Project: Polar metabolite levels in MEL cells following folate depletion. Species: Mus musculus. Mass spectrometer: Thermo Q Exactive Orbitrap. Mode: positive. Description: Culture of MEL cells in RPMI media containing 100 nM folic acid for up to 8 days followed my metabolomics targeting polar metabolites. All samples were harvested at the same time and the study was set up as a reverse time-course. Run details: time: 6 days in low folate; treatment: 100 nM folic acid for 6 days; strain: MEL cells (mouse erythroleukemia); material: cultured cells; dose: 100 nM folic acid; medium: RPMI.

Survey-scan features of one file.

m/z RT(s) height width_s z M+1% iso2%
247.166 648 6.6e4 39 - - -
263.053 648 6.3e4 14 - - -
613.158 648 5.9e4 21 - - -
254.175 648 5.7e4 35 - - -
245.222 648 5.6e4 23 - - -
158.118 648 5.6e4 81 - - -
259.957 648 5.0e4 13 - - -
357.055 649 1.9e5 12 1 15 -
388.030 649 1.2e5 14 - - -
380.131 649 7.9e4 10 - - -
436.866 649 5.7e4 10 - - -
207.005 651 1.3e5 14 - - -
631.149 651 8.0e4 12 - - -
262.907 651 7.8e4 15 - - -
854.121 651 6.8e4 14 - - -
136.931 651 5.8e4 28 - - -
342.103 653 7.2e4 15 - - -
245.057 653 6.0e4 9 - - -
278.063 655 2.5e5 22 - - -
306.095 655 1.7e5 16 - - -
225.016 655 1.6e5 16 - - -
313.029 655 1.1e5 10 - - -
210.076 655 1.0e5 14 - - -
225.071 655 6.7e4 37 - - -
746.097 655 6.3e4 14 - - -
153.051 655 5.2e4 35 - - -
228.123 655 4.9e4 23 - - -
260.197 657 6.8e5 17 1 12 -
198.097 657 2.1e5 14 - - -
432.129 657 1.6e5 12 1 18 -
725.926 657 1.5e5 14 - - -
262.139 657 1.0e5 13 - - -
203.053 657 1.0e5 12 - - -
318.081 657 9.3e4 11 - - -
226.128 657 7.3e4 9 - - -
290.063 657 6.0e4 12 - - -
447.067 659 1.5e5 12 1 10 -
219.005 660 3.1e5 14 - - -
237.016 660 3.1e5 14 - - -
245.076 660 1.3e5 16 - - -
